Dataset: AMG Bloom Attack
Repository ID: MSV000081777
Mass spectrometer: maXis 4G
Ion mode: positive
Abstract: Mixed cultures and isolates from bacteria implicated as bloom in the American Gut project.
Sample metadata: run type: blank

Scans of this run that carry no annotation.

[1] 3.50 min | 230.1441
124.918 -> 8 | 125.011 -> 12 | 145.037 -> 11 | 155.959 -> 8 | 176.072 -> 5 | 181.014 -> 18 | 201.011 -> 5 | 212.144 -> 4 | 230.144 -> 100

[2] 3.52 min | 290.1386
86.057 -> 4 | 88.036 -> 31 | 98.935 -> 5 | 116.019 -> 8 | 117.024 -> 4 | 118.034 -> 9 | 119.033 -> 4 | 120.002 -> 6 | 130.990 -> 4 | 145.057 -> 4 | 163.046 -> 7 | 170.991 -> 5 | 174.907 -> 5 | 184.003 -> 6 | 186.019 -> 4 | 229.086 -> 4 | 233.031 -> 6 | 242.139 -> 40 | 254.984 -> 4 | 268.943 -> 4 | 288.043 -> 4 | 290.137 -> 100

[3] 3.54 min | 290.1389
86.057 -> 9 | 88.026 -> 6 | 110.027 -> 14 | 114.990 -> 12 | 116.001 -> 13 | 122.023 -> 6 | 127.039 -> 5 | 147.995 -> 8 | 148.046 -> 10 | 184.017 -> 5 | 184.993 -> 5 | 185.012 -> 6 | 213.988 -> 5 | 218.961 -> 9 | 219.058 -> 5 | 223.061 -> 11 | 242.141 -> 17 | 249.044 -> 6 | 264.991 -> 7 | 270.989 -> 5 | 288.031 -> 6 | 290.138 -> 100

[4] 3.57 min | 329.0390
86.057 -> 10 | 93.987 -> 8 | 103.006 -> 4 | 119.989 -> 4 | 130.009 -> 5 | 148.008 -> 100 | 149.014 -> 17 | 150.016 -> 4 | 169.984 -> 5 | 175.940 -> 4 | 180.000 -> 4 | 207.864 -> 4 | 208.004 -> 97 | 236.994 -> 4 | 243.971 -> 4 | 254.925 -> 5 | 267.010 -> 4 | 268.046 -> 5 | 284.050 -> 4 | 304.895 -> 11 | 316.996 -> 5 | 329.039 -> 74

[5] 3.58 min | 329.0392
86.055 -> 2 | 93.987 -> 6 | 107.037 -> 4 | 119.992 -> 4 | 123.950 -> 2 | 146.982 -> 2 | 148.009 -> 100 | 149.013 -> 6 | 164.932 -> 2 | 208.002 -> 59 | 209.007 -> 4 | 216.992 -> 2 | 217.996 -> 3 | 244.022 -> 4 | 251.041 -> 2 | 257.920 -> 2 | 287.047 -> 2 | 297.004 -> 3 | 304.893 -> 7 | 305.841 -> 2 | 310.069 -> 2 | 329.038 -> 76

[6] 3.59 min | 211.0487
86.059 -> 34 | 98.017 -> 4 | 122.029 -> 4 | 134.970 -> 4 | 135.029 -> 5 | 138.065 -> 5 | 139.026 -> 5 | 149.006 -> 4 | 150.056 -> 3 | 152.997 -> 9 | 154.000 -> 13 | 155.011 -> 4 | 183.068 -> 4 | 184.024 -> 3 | 187.983 -> 10 | 192.963 -> 4 | 192.993 -> 6 | 193.060 -> 3 | 194.029 -> 10 | 205.944 -> 4 | 206.922 -> 4 | 211.050 -> 100

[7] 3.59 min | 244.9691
85.016 -> 13 | 98.009 -> 12 | 109.050 -> 13 | 120.029 -> 100 | 137.013 -> 16 | 154.013 -> 8 | 169.014 -> 9 | 171.954 -> 12 | 173.036 -> 9 | 175.949 -> 13 | 179.942 -> 15 | 181.916 -> 9 | 188.940 -> 9 | 189.022 -> 16 | 190.913 -> 19 | 190.940 -> 11 | 195.953 -> 12 | 198.101 -> 13 | 211.995 -> 10 | 215.941 -> 9 | 217.033 -> 12 | 244.967 -> 93

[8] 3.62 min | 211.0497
86.058 -> 23 | 87.059 -> 2 | 98.008 -> 5 | 99.941 -> 1 | 100.054 -> 2 | 114.024 -> 1 | 114.042 -> 5 | 121.047 -> 1 | 122.029 -> 3 | 127.034 -> 3 | 153.999 -> 5 | 155.008 -> 2 | 155.023 -> 2 | 167.043 -> 1 | 175.986 -> 3 | 181.978 -> 2 | 183.038 -> 2 | 183.066 -> 11 | 186.003 -> 2 | 187.955 -> 2 | 193.052 -> 2 | 211.049 -> 100

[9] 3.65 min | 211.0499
86.059 -> 21 | 92.953 -> 3 | 98.015 -> 13 | 100.033 -> 6 | 125.931 -> 4 | 127.031 -> 9 | 138.066 -> 9 | 139.069 -> 3 | 140.085 -> 4 | 148.936 -> 6 | 152.997 -> 5 | 154.009 -> 6 | 155.005 -> 5 | 155.084 -> 5 | 166.047 -> 5 | 168.048 -> 4 | 168.874 -> 3 | 183.067 -> 17 | 187.944 -> 5 | 195.022 -> 5 | 205.987 -> 4 | 211.050 -> 100

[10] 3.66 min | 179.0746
109.029 -> 2 | 110.925 -> 1 | 121.018 -> 4 | 122.028 -> 17 | 123.037 -> 26 | 124.036 -> 4 | 126.165 -> 1 | 136.038 -> 2 | 138.996 -> 2 | 153.062 -> 2 | 154.956 -> 2 | 167.983 -> 2 | 175.902 -> 1 | 175.960 -> 3 | 176.997 -> 2 | 177.058 -> 2 | 179.076 -> 100

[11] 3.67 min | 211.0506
83.044 -> 3 | 86.047 -> 7 | 86.059 -> 7 | 89.019 -> 3 | 95.017 -> 3 | 98.015 -> 17 | 115.037 -> 5 | 125.932 -> 5 | 127.026 -> 4 | 137.995 -> 4 | 147.977 -> 7 | 153.822 -> 3 | 154.005 -> 10 | 164.914 -> 3 | 166.987 -> 8 | 167.079 -> 7 | 183.067 -> 10 | 184.069 -> 5 | 186.947 -> 3 | 196.046 -> 4 | 209.057 -> 4 | 211.049 -> 100

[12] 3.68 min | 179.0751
97.947 -> 3 | 106.025 -> 2 | 107.994 -> 3 | 109.023 -> 3 | 110.036 -> 3 | 114.913 -> 3 | 121.023 -> 5 | 122.028 -> 8 | 122.046 -> 6 | 123.039 -> 32 | 124.035 -> 4 | 136.038 -> 2 | 144.980 -> 3 | 153.988 -> 6 | 164.058 -> 4 | 165.993 -> 3 | 176.978 -> 4 | 179.074 -> 100

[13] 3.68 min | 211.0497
81.980 -> 4 | 84.928 -> 3 | 86.058 -> 7 | 88.907 -> 3 | 98.019 -> 12 | 113.012 -> 4 | 113.025 -> 3 | 114.050 -> 3 | 137.012 -> 3 | 138.067 -> 10 | 154.004 -> 6 | 162.043 -> 3 | 165.070 -> 5 | 167.081 -> 4 | 168.868 -> 3 | 183.069 -> 11 | 185.090 -> 5 | 192.023 -> 3 | 194.016 -> 3 | 194.040 -> 5 | 204.943 -> 3 | 211.051 -> 100

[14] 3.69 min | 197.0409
74.898 -> 4 | 100.043 -> 2 | 116.948 -> 5 | 136.036 -> 5 | 136.973 -> 3 | 138.008 -> 5 | 140.046 -> 4 | 141.074 -> 5 | 143.921 -> 4 | 154.001 -> 9 | 155.999 -> 4 | 169.065 -> 19 | 172.912 -> 8 | 176.020 -> 4 | 178.032 -> 5 | 197.041 -> 100

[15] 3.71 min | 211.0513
81.988 -> 3 | 86.059 -> 17 | 107.038 -> 3 | 114.038 -> 3 | 126.071 -> 4 | 127.024 -> 3 | 135.027 -> 3 | 138.068 -> 5 | 139.062 -> 4 | 143.932 -> 3 | 154.002 -> 10 | 155.089 -> 3 | 164.032 -> 3 | 169.008 -> 5 | 180.031 -> 4 | 183.065 -> 12 | 184.988 -> 3 | 185.026 -> 5 | 187.865 -> 3 | 194.034 -> 5 | 207.934 -> 4 | 211.050 -> 100

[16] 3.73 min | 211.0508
84.048 -> 6 | 86.058 -> 32 | 98.020 -> 14 | 110.012 -> 4 | 113.022 -> 3 | 114.042 -> 5 | 121.019 -> 5 | 122.879 -> 4 | 124.996 -> 3 | 138.066 -> 6 | 148.985 -> 3 | 154.006 -> 9 | 166.040 -> 3 | 178.846 -> 4 | 183.071 -> 11 | 184.077 -> 3 | 192.015 -> 4 | 205.937 -> 6 | 209.003 -> 4 | 211.051 -> 100

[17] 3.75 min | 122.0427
94.021 -> 10 | 96.985 -> 5 | 97.965 -> 11 | 103.009 -> 16 | 105.023 -> 100 | 107.012 -> 11 | 113.913 -> 7 | 122.042 -> 21

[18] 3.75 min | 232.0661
86.023 -> 13 | 119.034 -> 71 | 119.053 -> 11 | 130.935 -> 9 | 139.988 -> 6 | 168.863 -> 6 | 188.841 -> 6 | 204.045 -> 7 | 222.947 -> 5 | 226.922 -> 9 | 228.865 -> 5 | 232.066 -> 100

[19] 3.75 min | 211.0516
86.060 -> 10 | 87.062 -> 5 | 94.027 -> 5 | 98.015 -> 12 | 109.005 -> 4 | 114.044 -> 7 | 138.067 -> 3 | 155.023 -> 6 | 156.074 -> 4 | 163.137 -> 2 | 170.844 -> 3 | 183.073 -> 10 | 196.053 -> 4 | 201.982 -> 4 | 209.039 -> 3 | 211.050 -> 100

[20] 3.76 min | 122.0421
91.972 -> 9 | 98.947 -> 4 | 105.022 -> 100 | 106.972 -> 7 | 113.918 -> 10 | 116.989 -> 11 | 122.042 -> 20

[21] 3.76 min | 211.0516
84.921 -> 3 | 86.048 -> 4 | 98.015 -> 9 | 107.987 -> 2 | 114.042 -> 10 | 119.034 -> 4 | 127.034 -> 4 | 138.068 -> 10 | 140.991 -> 3 | 152.887 -> 3 | 154.002 -> 5 | 159.009 -> 3 | 159.882 -> 4 | 166.052 -> 4 | 168.070 -> 5 | 176.925 -> 3 | 178.985 -> 4 | 182.053 -> 3 | 194.053 -> 4 | 195.038 -> 6 | 203.927 -> 3 | 211.050 -> 100

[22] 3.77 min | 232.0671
86.024 -> 7 | 98.021 -> 14 | 119.035 -> 21 | 120.037 -> 8 | 121.978 -> 7 | 126.031 -> 4 | 147.015 -> 6 | 150.915 -> 7 | 152.835 -> 6 | 157.025 -> 6 | 159.902 -> 9 | 161.030 -> 6 | 167.878 -> 4 | 188.889 -> 6 | 197.864 -> 8 | 204.038 -> 5 | 207.945 -> 8 | 207.982 -> 6 | 208.862 -> 5 | 209.942 -> 5 | 217.937 -> 9 | 232.069 -> 100

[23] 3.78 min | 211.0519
86.054 -> 14 | 87.063 -> 5 | 98.015 -> 7 | 127.028 -> 5 | 134.943 -> 4 | 138.065 -> 10 | 154.004 -> 7 | 154.054 -> 5 | 155.086 -> 6 | 167.003 -> 3 | 167.879 -> 4 | 168.063 -> 3 | 183.046 -> 3 | 183.068 -> 4 | 186.980 -> 5 | 193.041 -> 3 | 194.886 -> 5 | 204.895 -> 5 | 211.053 -> 100

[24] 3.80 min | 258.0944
86.058 -> 71 | 86.913 -> 5 | 107.002 -> 8 | 127.060 -> 14 | 127.987 -> 8 | 131.912 -> 7 | 132.043 -> 100 | 133.047 -> 6 | 158.859 -> 6 | 183.094 -> 5 | 186.926 -> 10 | 194.940 -> 6 | 210.918 -> 5 | 211.971 -> 8 | 212.100 -> 10 | 214.933 -> 6 | 237.013 -> 6

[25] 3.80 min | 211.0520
86.059 -> 11 | 98.016 -> 11 | 114.039 -> 8 | 152.999 -> 11 | 154.002 -> 3 | 155.082 -> 8 | 156.070 -> 3 | 163.051 -> 5 | 163.879 -> 3 | 166.996 -> 7 | 181.920 -> 3 | 183.046 -> 6 | 183.067 -> 13 | 184.990 -> 3 | 186.875 -> 5 | 186.989 -> 4 | 187.024 -> 2 | 192.018 -> 4 | 193.991 -> 3 | 195.943 -> 3 | 197.919 -> 5 | 211.054 -> 100

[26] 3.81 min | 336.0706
85.061 -> 3 | 91.013 -> 6 | 122.992 -> 16 | 126.010 -> 3 | 128.006 -> 3 | 136.015 -> 70 | 137.018 -> 5 | 137.069 -> 4 | 146.981 -> 8 | 155.080 -> 3 | 164.982 -> 31 | 165.987 -> 6 | 181.964 -> 2 | 182.002 -> 100 | 183.005 -> 9 | 211.053 -> 2 | 251.947 -> 3 | 265.015 -> 2 | 274.737 -> 2 | 290.030 -> 3 | 302.900 -> 3 | 330.972 -> 4

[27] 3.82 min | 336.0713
85.065 -> 9 | 86.062 -> 5 | 110.023 -> 6 | 118.996 -> 31 | 122.992 -> 16 | 136.015 -> 78 | 137.016 -> 8 | 138.072 -> 5 | 141.041 -> 6 | 146.967 -> 6 | 154.010 -> 6 | 156.017 -> 7 | 164.982 -> 39 | 165.988 -> 6 | 182.002 -> 100 | 183.008 -> 11 | 249.004 -> 6 | 290.080 -> 10 | 302.046 -> 5 | 314.172 -> 6 | 330.972 -> 6 | 334.057 -> 6

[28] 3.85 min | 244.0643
86.059 -> 9 | 91.007 -> 8 | 97.945 -> 8 | 98.017 -> 92 | 115.004 -> 18 | 119.030 -> 11 | 120.033 -> 32 | 128.007 -> 8 | 138.032 -> 7 | 153.982 -> 9 | 159.046 -> 24 | 160.899 -> 9 | 161.940 -> 8 | 171.039 -> 8 | 182.869 -> 9 | 189.084 -> 8 | 197.039 -> 8 | 202.955 -> 7 | 202.978 -> 10 | 223.983 -> 11 | 241.003 -> 7 | 244.066 -> 100

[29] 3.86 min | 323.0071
136.869 -> 12 | 137.022 -> 5 | 183.053 -> 6 | 206.926 -> 5 | 207.027 -> 5 | 211.058 -> 4 | 212.881 -> 7 | 219.043 -> 4 | 242.928 -> 8 | 251.020 -> 7 | 252.020 -> 3 | 258.015 -> 5 | 271.290 -> 10 | 284.962 -> 9 | 302.954 -> 5 | 316.950 -> 4 | 316.970 -> 7 | 317.975 -> 5 | 320.927 -> 7 | 323.008 -> 100

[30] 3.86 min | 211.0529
86.059 -> 16 | 87.059 -> 7 | 98.019 -> 27 | 110.022 -> 4 | 114.042 -> 6 | 131.892 -> 9 | 132.893 -> 5 | 138.065 -> 4 | 154.008 -> 6 | 154.063 -> 4 | 155.092 -> 8 | 156.070 -> 5 | 164.929 -> 6 | 183.072 -> 11 | 184.064 -> 6 | 193.038 -> 5 | 207.929 -> 7 | 211.053 -> 100

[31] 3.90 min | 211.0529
86.060 -> 10 | 87.064 -> 5 | 111.010 -> 4 | 114.041 -> 9 | 125.933 -> 4 | 126.987 -> 3 | 132.897 -> 4 | 137.013 -> 4 | 138.065 -> 9 | 149.877 -> 4 | 153.001 -> 3 | 154.011 -> 10 | 155.089 -> 10 | 165.067 -> 4 | 176.066 -> 2 | 176.963 -> 6 | 187.978 -> 3 | 189.925 -> 3 | 193.012 -> 4 | 207.864 -> 3 | 211.052 -> 100

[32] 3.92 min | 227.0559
86.057 -> 14 | 121.016 -> 7 | 131.922 -> 6 | 133.957 -> 9 | 135.036 -> 7 | 136.932 -> 6 | 137.956 -> 7 | 139.027 -> 6 | 157.023 -> 11 | 160.013 -> 8 | 181.026 -> 8 | 183.079 -> 9 | 185.049 -> 6 | 190.959 -> 7 | 195.007 -> 7 | 197.026 -> 11 | 208.990 -> 10 | 210.021 -> 11 | 211.037 -> 10 | 212.041 -> 12 | 216.901 -> 10 | 227.057 -> 100

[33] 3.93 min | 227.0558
84.927 -> 9 | 114.041 -> 6 | 115.913 -> 7 | 135.058 -> 8 | 139.030 -> 9 | 143.899 -> 6 | 143.919 -> 6 | 163.871 -> 5 | 166.964 -> 8 | 180.917 -> 6 | 180.994 -> 5 | 181.018 -> 10 | 182.020 -> 6 | 184.867 -> 5 | 187.842 -> 4 | 199.087 -> 9 | 202.933 -> 6 | 204.924 -> 8 | 212.040 -> 6 | 214.119 -> 7 | 223.030 -> 9 | 227.059 -> 100

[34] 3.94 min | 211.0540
84.922 -> 3 | 86.060 -> 23 | 98.017 -> 7 | 112.026 -> 3 | 115.044 -> 3 | 115.898 -> 2 | 127.034 -> 3 | 137.011 -> 3 | 138.072 -> 3 | 143.936 -> 3 | 154.004 -> 13 | 155.018 -> 4 | 183.070 -> 13 | 185.194 -> 2 | 211.052 -> 100

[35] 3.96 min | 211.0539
86.060 -> 9 | 87.063 -> 4 | 98.016 -> 13 | 114.039 -> 8 | 118.999 -> 3 | 123.034 -> 2 | 125.014 -> 2 | 131.870 -> 4 | 136.977 -> 3 | 138.084 -> 4 | 154.008 -> 7 | 155.011 -> 4 | 163.896 -> 4 | 166.953 -> 4 | 168.065 -> 3 | 169.000 -> 4 | 183.073 -> 3 | 185.869 -> 3 | 200.850 -> 5 | 211.054 -> 100

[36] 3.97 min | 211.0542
84.923 -> 4 | 86.059 -> 9 | 98.017 -> 12 | 120.018 -> 2 | 120.983 -> 3 | 121.044 -> 3 | 127.038 -> 5 | 138.066 -> 2 | 142.979 -> 3 | 154.009 -> 4 | 158.868 -> 5 | 162.960 -> 2 | 168.008 -> 3 | 172.888 -> 4 | 183.070 -> 4 | 204.926 -> 4 | 206.973 -> 2 | 211.055 -> 100

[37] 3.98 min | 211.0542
86.040 -> 3 | 86.059 -> 19 | 89.024 -> 4 | 98.020 -> 12 | 110.037 -> 5 | 114.040 -> 6 | 127.035 -> 3 | 136.948 -> 4 | 150.003 -> 6 | 154.009 -> 12 | 155.010 -> 4 | 183.073 -> 13 | 185.913 -> 2 | 189.916 -> 4 | 193.040 -> 3 | 193.981 -> 4 | 211.056 -> 100

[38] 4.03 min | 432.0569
84.995 -> 3 | 91.014 -> 4 | 107.039 -> 14 | 112.943 -> 2 | 119.034 -> 100 | 120.038 -> 10 | 128.998 -> 5 | 135.022 -> 32 | 147.006 -> 7 | 160.976 -> 2 | 173.021 -> 3 | 220.836 -> 2 | 235.014 -> 2 | 281.017 -> 8 | 282.006 -> 3 | 291.939 -> 3 | 299.982 -> 8 | 323.012 -> 2 | 356.974 -> 3 | 358.891 -> 3 | 415.034 -> 13 | 416.045 -> 5

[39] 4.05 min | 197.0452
74.901 -> 5 | 81.036 -> 4 | 97.015 -> 5 | 98.017 -> 9 | 111.028 -> 3 | 119.888 -> 3 | 125.062 -> 3 | 141.082 -> 3 | 152.035 -> 5 | 153.002 -> 3 | 154.014 -> 10 | 154.900 -> 3 | 160.997 -> 3 | 163.983 -> 4 | 168.006 -> 3 | 169.063 -> 11 | 170.061 -> 8 | 172.943 -> 4 | 178.981 -> 3 | 179.980 -> 3 | 180.019 -> 4 | 197.045 -> 100

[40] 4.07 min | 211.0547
86.060 -> 39 | 97.024 -> 4 | 114.040 -> 6 | 125.014 -> 3 | 125.927 -> 6 | 127.881 -> 4 | 138.069 -> 4 | 139.019 -> 4 | 139.073 -> 3 | 143.942 -> 9 | 146.934 -> 6 | 155.015 -> 3 | 155.089 -> 7 | 161.937 -> 5 | 165.066 -> 3 | 183.070 -> 10 | 184.965 -> 5 | 192.840 -> 3 | 200.854 -> 5 | 211.056 -> 100

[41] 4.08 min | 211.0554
86.059 -> 11 | 90.866 -> 4 | 96.005 -> 4 | 98.017 -> 17 | 99.025 -> 5 | 126.873 -> 3 | 129.879 -> 4 | 139.085 -> 4 | 140.068 -> 3 | 141.045 -> 3 | 147.924 -> 4 | 148.947 -> 3 | 152.994 -> 3 | 154.009 -> 3 | 155.013 -> 4 | 166.052 -> 3 | 167.087 -> 5 | 183.073 -> 13 | 190.942 -> 3 | 195.042 -> 3 | 209.025 -> 4 | 211.058 -> 100

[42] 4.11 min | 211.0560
86.060 -> 23 | 98.019 -> 10 | 102.933 -> 7 | 105.030 -> 5 | 110.023 -> 3 | 114.050 -> 11 | 126.050 -> 5 | 138.066 -> 6 | 143.934 -> 7 | 155.005 -> 4 | 183.074 -> 10 | 208.946 -> 6 | 211.054 -> 100

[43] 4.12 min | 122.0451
80.024 -> 12 | 90.910 -> 11 | 105.026 -> 100 | 111.916 -> 14 | 122.046 -> 33

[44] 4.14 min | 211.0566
86.060 -> 16 | 98.019 -> 8 | 100.034 -> 2 | 113.020 -> 3 | 114.047 -> 4 | 116.921 -> 2 | 121.053 -> 4 | 125.021 -> 4 | 125.930 -> 4 | 138.065 -> 7 | 153.002 -> 2 | 154.004 -> 2 | 155.090 -> 6 | 155.911 -> 3 | 176.936 -> 3 | 184.069 -> 4 | 187.938 -> 3 | 195.971 -> 4 | 211.057 -> 100

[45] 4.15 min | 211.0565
74.902 -> 5 | 86.062 -> 27 | 98.023 -> 5 | 98.068 -> 6 | 111.021 -> 5 | 111.073 -> 4 | 118.859 -> 4 | 136.952 -> 4 | 147.885 -> 3 | 153.027 -> 4 | 153.999 -> 4 | 154.013 -> 5 | 155.094 -> 8 | 166.918 -> 4 | 169.881 -> 3 | 183.072 -> 13 | 185.061 -> 6 | 186.903 -> 4 | 188.856 -> 4 | 194.034 -> 4 | 202.944 -> 7 | 211.057 -> 100

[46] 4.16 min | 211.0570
86.059 -> 27 | 98.018 -> 4 | 104.977 -> 4 | 123.037 -> 5 | 129.049 -> 3 | 138.068 -> 8 | 148.846 -> 5 | 154.011 -> 5 | 155.087 -> 5 | 168.083 -> 5 | 182.970 -> 4 | 183.074 -> 6 | 183.791 -> 2 | 184.058 -> 4 | 184.073 -> 4 | 188.835 -> 3 | 189.864 -> 4 | 211.057 -> 100

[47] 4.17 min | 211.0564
86.061 -> 16 | 88.912 -> 2 | 98.019 -> 14 | 113.010 -> 3 | 114.044 -> 7 | 123.993 -> 2 | 127.033 -> 2 | 127.046 -> 2 | 135.060 -> 3 | 138.070 -> 3 | 139.024 -> 3 | 152.996 -> 3 | 153.963 -> 2 | 154.008 -> 6 | 155.011 -> 4 | 155.088 -> 4 | 156.952 -> 3 | 164.941 -> 3 | 183.075 -> 5 | 183.949 -> 2 | 195.040 -> 3 | 211.057 -> 100

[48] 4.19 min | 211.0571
86.061 -> 7 | 98.019 -> 11 | 113.986 -> 4 | 129.989 -> 5 | 138.075 -> 5 | 146.936 -> 3 | 154.010 -> 7 | 166.055 -> 3 | 180.004 -> 4 | 183.072 -> 4 | 198.025 -> 4 | 211.056 -> 100

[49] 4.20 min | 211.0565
84.925 -> 2 | 86.061 -> 16 | 97.951 -> 2 | 98.021 -> 7 | 99.004 -> 3 | 110.023 -> 4 | 110.062 -> 2 | 114.041 -> 2 | 125.016 -> 2 | 127.035 -> 2 | 138.064 -> 2 | 149.878 -> 2 | 154.009 -> 6 | 155.090 -> 2 | 166.999 -> 2 | 169.008 -> 1 | 183.077 -> 7 | 186.965 -> 2 | 211.057 -> 100

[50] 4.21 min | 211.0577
84.926 -> 4 | 86.062 -> 10 | 87.064 -> 9 | 98.019 -> 7 | 99.018 -> 5 | 110.002 -> 5 | 119.911 -> 3 | 130.874 -> 4 | 130.928 -> 5 | 138.070 -> 10 | 149.886 -> 4 | 153.006 -> 5 | 154.010 -> 26 | 155.021 -> 7 | 161.941 -> 3 | 165.970 -> 2 | 168.882 -> 5 | 169.880 -> 4 | 183.077 -> 21 | 184.080 -> 7 | 202.787 -> 3 | 211.056 -> 100

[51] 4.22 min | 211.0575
86.060 -> 12 | 98.015 -> 3 | 99.949 -> 3 | 104.990 -> 3 | 113.988 -> 3 | 114.042 -> 6 | 116.058 -> 4 | 127.028 -> 2 | 129.875 -> 2 | 138.073 -> 3 | 145.968 -> 4 | 153.012 -> 3 | 154.011 -> 7 | 155.086 -> 4 | 165.982 -> 3 | 167.999 -> 1 | 168.023 -> 2 | 172.890 -> 4 | 183.079 -> 7 | 192.019 -> 3 | 211.058 -> 100

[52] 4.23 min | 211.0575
83.016 -> 6 | 84.924 -> 4 | 86.062 -> 42 | 98.019 -> 35 | 114.036 -> 6 | 127.036 -> 5 | 138.066 -> 4 | 139.075 -> 5 | 150.879 -> 5 | 152.923 -> 4 | 154.004 -> 8 | 160.916 -> 4 | 168.014 -> 4 | 183.076 -> 11 | 184.999 -> 6 | 187.898 -> 4 | 192.024 -> 4 | 202.783 -> 4 | 211.057 -> 100

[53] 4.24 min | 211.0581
86.000 -> 4 | 86.064 -> 25 | 87.063 -> 5 | 98.017 -> 10 | 113.027 -> 5 | 114.046 -> 12 | 127.035 -> 4 | 131.874 -> 4 | 136.017 -> 6 | 138.069 -> 13 | 140.093 -> 4 | 148.953 -> 4 | 150.005 -> 5 | 153.003 -> 6 | 154.011 -> 11 | 155.013 -> 6 | 155.091 -> 7 | 165.072 -> 4 | 183.071 -> 8 | 189.007 -> 7 | 194.044 -> 5 | 211.058 -> 100

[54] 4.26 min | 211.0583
85.008 -> 3 | 86.028 -> 2 | 86.060 -> 9 | 96.042 -> 3 | 98.021 -> 12 | 98.069 -> 3 | 127.028 -> 4 | 127.996 -> 2 | 129.992 -> 3 | 131.864 -> 3 | 138.074 -> 10 | 143.876 -> 4 | 143.939 -> 3 | 154.006 -> 7 | 168.007 -> 3 | 169.007 -> 5 | 170.006 -> 3 | 183.077 -> 11 | 183.986 -> 2 | 186.991 -> 5 | 194.050 -> 2 | 211.058 -> 100

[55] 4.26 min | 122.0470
79.951 -> 11 | 97.981 -> 17 | 105.028 -> 100

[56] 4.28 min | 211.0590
79.015 -> 4 | 86.062 -> 20 | 114.039 -> 6 | 137.019 -> 4 | 138.073 -> 5 | 138.975 -> 5 | 151.996 -> 5 | 152.985 -> 4 | 153.002 -> 4 | 154.010 -> 5 | 158.035 -> 6 | 166.920 -> 5 | 166.996 -> 5 | 183.076 -> 8 | 202.953 -> 4 | 211.061 -> 100

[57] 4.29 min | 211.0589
86.061 -> 12 | 88.915 -> 3 | 98.023 -> 12 | 114.044 -> 7 | 115.903 -> 3 | 131.877 -> 5 | 138.070 -> 11 | 150.008 -> 3 | 152.991 -> 3 | 153.001 -> 4 | 154.008 -> 10 | 166.058 -> 5 | 168.082 -> 4 | 170.022 -> 2 | 171.041 -> 4 | 183.071 -> 11 | 188.948 -> 4 | 193.010 -> 3 | 211.058 -> 100

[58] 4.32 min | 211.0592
86.061 -> 18 | 98.022 -> 13 | 99.005 -> 3 | 125.013 -> 2 | 127.033 -> 3 | 128.013 -> 3 | 138.070 -> 4 | 139.943 -> 2 | 141.046 -> 3 | 151.914 -> 2 | 155.094 -> 3 | 156.095 -> 4 | 156.958 -> 3 | 160.969 -> 3 | 170.876 -> 3 | 181.844 -> 2 | 183.079 -> 7 | 191.869 -> 2 | 192.929 -> 3 | 193.093 -> 4 | 204.921 -> 2 | 211.061 -> 100

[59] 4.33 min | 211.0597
86.062 -> 19 | 95.047 -> 4 | 98.022 -> 3 | 99.908 -> 2 | 113.022 -> 5 | 114.041 -> 8 | 138.073 -> 18 | 139.075 -> 3 | 155.017 -> 4 | 165.941 -> 5 | 167.013 -> 3 | 171.045 -> 3 | 174.877 -> 4 | 182.026 -> 4 | 183.075 -> 4 | 206.853 -> 3 | 208.029 -> 4 | 211.060 -> 100

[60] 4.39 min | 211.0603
82.910 -> 2 | 86.025 -> 2 | 86.062 -> 12 | 86.080 -> 2 | 90.865 -> 2 | 97.026 -> 2 | 98.020 -> 7 | 105.989 -> 3 | 114.043 -> 2 | 125.935 -> 2 | 137.030 -> 2 | 137.055 -> 2 | 154.024 -> 2 | 166.067 -> 2 | 166.949 -> 2 | 167.052 -> 2 | 170.869 -> 4 | 172.886 -> 3 | 176.908 -> 3 | 179.945 -> 2 | 184.077 -> 2 | 211.060 -> 100
